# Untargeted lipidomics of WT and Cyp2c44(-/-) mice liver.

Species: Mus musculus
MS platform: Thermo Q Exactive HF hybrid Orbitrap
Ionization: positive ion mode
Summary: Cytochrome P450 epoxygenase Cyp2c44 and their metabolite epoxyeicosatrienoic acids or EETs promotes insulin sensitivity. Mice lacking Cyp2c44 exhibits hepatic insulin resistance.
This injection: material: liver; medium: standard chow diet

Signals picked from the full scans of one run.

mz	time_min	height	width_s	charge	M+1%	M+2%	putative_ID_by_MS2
461.362	8.06	1.7e8	10	1	32	6
826.597	8.06	2.3e7	4	1	50	18
608.464	8.06	1.5e7	4	1	42	8	LPC 24:0, C32H66NO7P [M+H]+
754.540	8.08	8.2e7	4	1	49	-
738.509	8.08	2.0e7	4	1	48	11	C41H73NO8P+
900.561	8.08	1.9e7	3	1	52	17	PI 38:6, C47H79O13P [M+NH4]+
768.555	8.08	1.5e7	4	1	48	12
762.508	8.09	2.0e8	4	1	47	13	PE 38:7, C43H72NO8P [M+H]+
856.586	8.10	2.8e7	5	1	57	18	PC 42:9, C50H82NO8P [M+H]+
808.513	8.12	1.1e8	4	1	46	13	PS 38:6, C44H74NO10P [M+H]+
557.456	8.12	6.2e7	4	1	40	8	C36H61O4+
774.566	8.12	2.0e7	4	1	47	-	C42H81NO9P+
574.483	8.12	1.2e7	4	1	41	5	C36H64NO4+
834.529	8.12	1.1e7	4	1	40	12
792.555	8.13	1.4e8	4	1	50	13	C45H79NO8P+
788.524	8.13	1.1e8	5	1	50	15	C45H75NO8P+
675.544	8.13	2.0e7	4	1	49	9	SM 32:1;O2, C37H75N2O6P [M+H]+
806.570	8.15	8.9e8	5	1	51	14	PC 38:6, C46H80NO8P [M+H]+
818.569	8.15	5.0e7	5	1	52	13	C47H81NO8P+
730.539	8.17	1.4e8	5	1	44	11	PC 32:2, C40H76NO8P [M+H]+
701.560	8.17	5.3e7	4	1	42	11	SM 34:2;O2, C39H77N2O6P [M+H]+
1562.111	8.17	2.3e7	7	1	96	-
756.555	8.18	7.4e8	6	1	46	12
780.555	8.18	6.8e8	5	1	49	-	PC 36:5, C44H78NO8P [M+H]+
1536.096	8.18	3.1e7	4	1	95	74
1512.096	8.18	1.9e7	4	1	99	45
1560.096	8.18	1.3e7	4	1	93	-
876.561	8.20	5.5e7	6	1	48	15
541.460	8.20	4.8e7	5	1	40	8	C36H61O3+
523.450	8.20	2.3e7	4	1	38	9	C36H59O2+
738.508	8.21	2.8e7	6	1	47	13	C41H73NO8P+
902.576	8.21	2.3e7	6	1	52	17	PI 38:5, C47H81O13P [M+NH4]+
782.570	8.23	1.0e9	4	1	49	13
1564.125	8.23	3.3e7	4	1	89	46
760.203	8.23	2.6e7	4	1	71	57
768.555	8.25	9.8e7	4	1	48	12
794.570	8.25	5.1e7	4	1	48	14
606.472	8.25	1.4e7	4	1	37	10
333.206	8.25	1.1e7	7	1	21	-	C20H29O4+
833.589	8.26	1.3e8	9	-	-	-
1588.128	8.26	1.8e7	4	1	89	45
201.639	8.28	1.4e7	7	-	-	-
806.571	8.33	1.5e9	7	1	50	-
832.585	8.33	2.3e8	9	-	-	-	PC 40:7, C48H82NO8P [M+H]+
744.555	8.35	7.7e7	4	1	48	11
770.571	8.35	5.8e7	4	1	48	13	C43H81NO8P+
834.593	8.35	3.7e7	8	1	43	11
740.523	8.35	3.3e7	4	1	45	-	PE 36:4, C41H74NO8P [M+H]+
730.541	8.35	3.1e7	3	1	50	-
792.555	8.35	2.9e7	3	1	49	-
689.560	8.35	1.6e7	4	1	47	10
738.508	8.35	1.4e7	4	1	45	-
858.601	8.35	1.3e7	4	1	50	23	PC 42:8, C50H84NO8P [M+H]+
794.569	8.35	1.2e7	4	1	45	-
557.456	8.37	1.9e7	3	1	41	-	C36H61O4+
1588.128	8.37	1.7e7	4	1	92	-
630.510	8.37	1.2e7	3	-	-	-	DG 36:6, C39H64O5 [M+NH4]+
782.571	8.40	1.4e9	6	1	49	-
1564.128	8.40	1.8e8	4	1	99	50
1590.142	8.40	4.2e7	5	1	95	48
732.555	8.44	1.6e8	4	1	45	11
820.586	8.44	6.7e7	4	1	53	16	C47H83NO8P+
536.164	8.44	3.3e7	4	1	48	29
1546.080	8.44	2.8e7	4	1	87	57
1514.113	8.44	2.4e7	3	1	104	-
764.523	8.45	8.9e7	11	1	47	-	PE 38:6, C43H74NO8P [M+H]+
1540.128	8.45	5.1e7	3	1	100	93
790.538	8.45	2.6e7	9	1	50	15	PE 40:7, C45H76NO8P [M+H]+
1490.113	8.45	1.5e7	4	1	93	46
758.571	8.47	1.1e9	8	1	47	12	PC 34:2, C42H80NO8P [M+H]+
1522.081	8.47	3.1e7	7	1	90	45
1516.128	8.49	2.3e8	5	1	93	47
703.576	8.52	4.5e7	7	1	46	-
808.586	8.55	6.1e7	4	1	53	-
682.541	8.55	5.3e7	5	1	46	12	DG 40:8, C43H68O5 [M+NH4]+
904.592	8.55	1.2e7	6	1	50	15
632.525	8.55	1.2e7	9	1	43	-	DG 36:5, C39H66O5 [M+NH4]+
1568.157	8.55	1.2e7	5	1	96	46
784.586	8.56	4.5e8	5	1	49	13
796.585	8.56	9.0e7	4	1	49	-	C45H83NO8P+
766.538	8.56	5.0e7	4	1	45	-
766.575	8.56	1.1e7	4	1	59	-
740.524	8.58	5.8e7	4	1	46	-	PE 36:4, C41H74NO8P [M+H]+
753.615	8.58	3.8e7	5	1	41	12
860.617	8.58	2.0e7	5	1	56	-
1592.159	8.58	1.1e7	3	1	91	51
746.570	8.59	2.8e7	6	1	47	12
834.602	8.61	1.3e9	5	1	54	16	PC 40:6, C48H84NO8P [M+H]+
794.607	8.61	3.2e7	5	1	51	-
768.591	8.63	4.3e7	5	1	48	27	PC O-36:4, C44H82NO7P [M+H]+
705.592	8.63	1.7e7	4	1	44	-
1550.112	8.63	1.7e7	4	1	98	-
772.586	8.64	2.7e8	4	1	49	13	C43H83NO8P+
716.523	8.64	1.3e8	4	1	45	11
541.461	8.64	8.4e7	5	1	39	8	C36H61O3+
684.557	8.64	5.6e7	2	1	48	12	DG 40:7, C43H70O5 [M+NH4]+
742.539	8.64	4.7e7	4	1	45	11	C41H77NO8P+
523.450	8.64	3.6e7	4	1	43	8
798.602	8.64	2.5e7	5	1	48	13	C45H85NO8P+
820.586	8.64	1.9e7	4	1	51	-	C45H84NNaO8P+
837.617	8.66	9.7e7	6	1	29	6
658.541	8.66	8.7e7	4	1	46	11	DG 38:6, C41H68O5 [M+NH4]+
744.591	8.66	2.5e7	4	1	42	-
1526.112	8.66	1.6e7	4	1	89	41
717.590	8.66	1.5e7	4	-	-	-
848.617	8.66	1.2e7	4	1	59	-	C49H87NO8P+
810.602	8.67	1.3e9	4	1	51	14
610.185	8.67	1.8e7	3	1	60	41
680.481	8.68	8.2e7	5	1	47	11
663.454	8.68	4.4e7	5	1	46	12
1473.044	8.68	1.5e7	4	1	97	49
1342.924	8.68	1.3e7	4	1	99	42
1570.175	8.70	8.5e7	4	1	95	-
760.586	8.72	7.8e8	5	1	47	12
1520.159	8.72	1.0e8	5	1	98	48
608.524	8.72	1.2e7	10	1	41	-
1544.159	8.72	1.1e7	5	1	101	-
734.570	8.73	1.7e8	5	1	46	12
1494.144	8.73	3.8e7	4	1	92	47
1552.128	8.73	2.2e7	4	1	103	-
792.554	8.75	8.3e7	6	1	49	15	PE 40:6, C45H78NO8P [M+H]+
1546.175	8.75	7.0e7	4	1	96	50
634.541	8.75	5.5e7	6	1	42	11
1572.190	8.77	1.1e8	4	1	99	48
1578.143	8.77	2.2e7	4	1	103	-
786.602	8.78	1.2e9	5	1	49	13
731.607	8.80	9.6e7	5	1	46	-	SM 36:1;O2, C41H83N2O6P [M+H]+
658.541	8.80	6.2e7	4	1	45	-	DG 38:6, C41H68O5 [M+NH4]+
684.557	8.80	5.9e7	5	1	46	-	C43H74NO5+
1554.143	8.80	2.9e7	5	1	108	52
538.518	8.80	1.9e7	4	1	39	7	Cer 34:1;O2, C34H67NO3 [M+H]+
836.617	8.80	1.2e7	5	1	53	-
812.617	8.81	4.8e8	5	1	51	15	PC 38:3, C46H86NO8P [M+H]+
768.555	8.81	2.4e8	5	1	49	-
1536.097	8.81	3.2e7	4	1	99	54
1580.156	8.81	1.7e7	7	1	94	50
824.617	8.83	5.8e7	5	1	54	-	C47H87NO8P+
774.602	8.84	1.3e8	5	1	48	12
862.633	8.84	8.8e7	5	1	55	-
748.586	8.84	3.9e7	5	1	43	11	PC 33:0, C41H82NO8P [M+H]+
718.540	8.84	2.9e7	5	1	45	12	C39H77NO8P+
1512.097	8.84	1.9e7	4	1	101	57
684.204	8.84	1.4e7	4	1	61	46
776.560	8.84	1.3e7	5	1	42	-	C45H79NO7P+
622.541	8.84	1.2e7	5	1	48	9	DG 35:3, C38H68O5 [M+NH4]+
596.525	8.84	1.1e7	4	1	45	-	DG 33:2, C36H66O5 [M+NH4]+
796.623	8.86	3.9e7	4	1	45	13
1488.096	8.86	1.7e7	4	1	93	-
800.618	8.87	2.3e8	3	1	50	14	C45H87NO8P+
744.555	8.87	2.0e8	4	1	47	12
746.606	8.87	1.6e8	4	1	45	9
686.573	8.87	6.2e7	4	1	45	12	DG 40:6, C43H72O5 [M+NH4]+
718.576	8.87	3.7e7	4	1	43	-
771.638	8.87	1.4e7	5	-	-	-
660.557	8.89	1.8e8	4	1	46	11	DG 38:5, C41H70O5 [M+NH4]+
720.591	8.89	1.4e8	4	1	45	12	PC O-32:0, C40H82NO7P [M+H]+
770.571	8.89	7.8e7	4	1	48	13	C43H81NO8P+
733.623	8.89	2.5e7	4	1	44	10	SM 36:0;O2, C41H85N2O6P [M+H]+
778.576	8.89	1.8e7	5	1	56	-
634.541	8.90	1.9e8	4	1	44	-
752.560	8.90	7.0e7	4	1	50	14
745.622	8.90	5.4e7	3	-	-	-
772.623	8.90	3.9e7	4	1	51	9	PC O-36:2, C44H86NO7P [M+H]+
782.571	8.90	2.8e7	4	1	51	18
826.633	8.90	2.4e7	4	1	49	-
574.483	8.90	2.3e7	4	1	37	-
301.216	8.90	1.4e7	4	1	24	-	C20H29O2+
569.493	8.90	1.1e7	5	1	38	10	C38H65O3+
541.461	8.91	2.9e8	5	1	40	8	C36H61O3+
838.633	8.91	2.1e8	4	1	52	-
523.450	8.91	1.4e8	5	1	40	8	C36H59O2+
820.586	8.91	3.3e7	4	1	51	20	C47H83NO8P+
267.211	8.91	2.2e7	5	1	21	-	C20H27+
1162.994	8.91	2.1e7	3	1	85	35
712.589	8.91	1.2e7	5	1	55	-
584.525	8.92	4.0e7	4	1	44	8	DG 32:1, C35H66O5 [M+NH4]+
788.618	8.94	1.1e9	5	1	49	14
1576.222	8.94	1.8e7	4	1	88	49
1209.035	8.94	1.1e7	4	1	86	37
762.602	8.95	3.3e8	5	1	47	12	PC 34:0, C42H84NO8P [M+H]+
1550.207	8.95	1.1e7	4	1	97	47
636.557	8.96	1.1e9	5	1	43	10
337.273	8.96	3.8e7	4	1	22	-
575.503	8.96	1.9e7	5	1	43	10	C37H67O4+
339.289	8.96	1.9e7	4	1	21	-
1229.061	8.96	1.6e7	4	1	80	43
601.519	8.96	1.6e7	4	1	40	13	C39H70O5 [M+H-H2O]+
619.530	8.96	1.3e7	4	1	42	-
1203.046	8.96	1.2e7	4	1	85	37
610.541	8.98	1.1e9	4	1	42	9
814.633	8.98	3.1e8	5	1	51	14	PC 38:2, C46H88NO8P [M+H]+
811.670	8.98	2.1e8	4	1	51	15	SM 42:3;O2, C47H91N2O6P [M+H]+
313.273	8.98	2.8e7	4	1	21	-	C19H37O3+
848.654	8.98	1.9e7	4	1	55	-
785.655	8.99	3.8e8	5	1	51	14	SM 40:2;O2, C45H89N2O6P [M+H]+
796.586	8.99	2.9e7	5	1	50	-	PE 40:4, C45H82NO8P [M+H]+
759.639	9.02	5.8e8	5	1	49	13	SM 38:1;O2, C43H87N2O6P [M+H]+
746.571	9.02	9.9e7	5	1	44	12
840.649	9.02	4.2e7	5	1	51	-
758.224	9.02	2.1e7	4	1	75	56
